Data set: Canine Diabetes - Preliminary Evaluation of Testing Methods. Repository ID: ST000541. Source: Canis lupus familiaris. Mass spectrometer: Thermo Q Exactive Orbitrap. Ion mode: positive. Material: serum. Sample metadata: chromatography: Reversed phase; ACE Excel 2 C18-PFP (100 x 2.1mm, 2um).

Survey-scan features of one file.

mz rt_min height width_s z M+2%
203.003 2.33 1.0e5 6 - -
271.029 2.33 9.7e4 4 - -
146.538 2.33 9.7e4 4 - -
262.013 2.33 9.4e4 4 - -
176.984 2.33 9.0e4 3 - -
81.009 2.33 9.0e4 4 - -
90.015 2.33 8.9e4 5 - -
186.112 2.33 8.8e4 6 - -
221.982 2.33 8.6e4 6 - -
175.018 2.33 8.5e4 5 - -
167.046 2.33 8.2e4 3 - -
221.023 2.33 8.1e4 6 - -
248.042 2.33 7.5e4 6 - -
108.042 2.33 7.5e4 9 - -
133.544 2.34 1.2e5 6 - -
169.058 2.37 2.5e5 4 - -
129.066 2.39 8.4e5 5 1 -
79.520 2.39 1.6e5 21 - -
90.977 2.39 1.1e5 11 - -
88.525 2.40 1.2e5 14 - -
200.972 2.40 1.2e5 15 - -
152.997 2.41 1.7e5 70 - -
120.077 2.41 1.1e5 9 - -
233.113 2.41 9.3e4 4 - -
166.986 2.43 1.7e5 61 - -
187.964 2.43 8.8e4 80 - -
143.118 2.44 4.3e5 9 1 -
83.022 2.44 2.9e5 13 - -
121.072 2.44 1.5e5 14 - -
142.962 2.44 1.2e5 11 - -
145.000 2.44 7.4e4 14 - -
139.963 2.47 3.7e5 305 - -
163.940 2.47 7.3e4 9 - -
96.159 2.48 6.0e5 3 - -
127.039 2.48 2.1e5 214 - -
129.979 2.48 1.0e5 75 - -
81.521 2.50 7.4e5 10 - -
203.138 2.50 6.7e5 4 - -
73.028 2.50 2.4e5 7 - -
263.196 2.51 4.7e5 4 - -
176.066 2.51 4.5e5 6 - -
75.031 2.51 3.9e5 4 - -
432.237 2.51 3.3e5 4 - -
234.064 2.51 2.4e5 7 - -
191.055 2.51 2.4e5 5 - -
285.178 2.51 9.4e4 4 - -
72.080 2.51 8.4e4 5 - -
216.054 2.52 7.8e5 7 - -
83.060 2.52 7.7e5 11 - -
347.148 2.52 3.9e5 4 - -
213.037 2.52 2.4e5 4 - -
160.103 2.52 2.4e5 4 - -
176.091 2.52 1.7e5 3 - -
276.085 2.52 8.3e4 7 - -
137.118 2.53 4.2e5 6 - -
142.962 2.53 1.5e5 6 - -
232.026 2.54 3.2e5 7 - -
110.009 2.56 2.3e5 213 - -
144.992 2.56 2.1e5 213 - -
87.093 2.56 1.4e5 7 - -
143.959 2.57 1.8e5 274 - -
100.932 2.57 1.1e5 197 - -
119.001 2.57 7.8e4 6 - -
166.072 2.58 8.2e5 5 - -
188.054 2.58 3.9e5 4 - -
145.954 2.58 9.0e4 186 - -
104.034 2.58 8.7e4 211 - -
140.996 2.58 7.9e4 198 - -
142.962 2.59 1.2e5 11 - -
151.035 2.59 8.3e4 24 - -
130.086 2.62 2.9e5 6 - -
93.015 2.62 1.3e5 48 - -
104.523 2.62 1.0e5 5 - -
157.097 2.64 3.2e5 4 - -
184.108 2.65 1.4e5 9 - -
115.028 2.65 8.6e4 137 - -
144.102 2.65 7.8e4 13 - -
146.117 2.68 2.1e5 6 - -
103.520 2.69 8.9e4 153 - -
158.092 2.69 7.3e4 5 - -
226.083 2.71 3.0e5 4 - -
294.154 2.71 2.2e5 6 1 -
181.026 2.71 1.5e5 4 - -
203.007 2.72 3.5e5 4 - -
120.077 2.72 1.1e5 133 - -
198.052 2.72 1.1e5 4 - -
142.962 2.76 1.1e5 8 - -
127.075 2.78 1.1e5 26 - -
113.034 2.81 3.9e5 6 - -
245.076 2.81 1.5e5 4 - -
115.050 2.82 8.2e4 220 - -
171.534 2.82 7.8e4 5 - -
160.972 2.83 1.0e5 200 - -
169.060 2.86 9.9e4 6 - -
142.962 2.88 1.1e5 8 - -
121.040 2.89 5.7e5 5 1 -
161.032 2.89 1.1e5 5 - -
280.090 2.91 2.0e5 5 - -
164.054 2.91 1.8e5 5 - -
229.093 2.91 8.2e4 5 - -
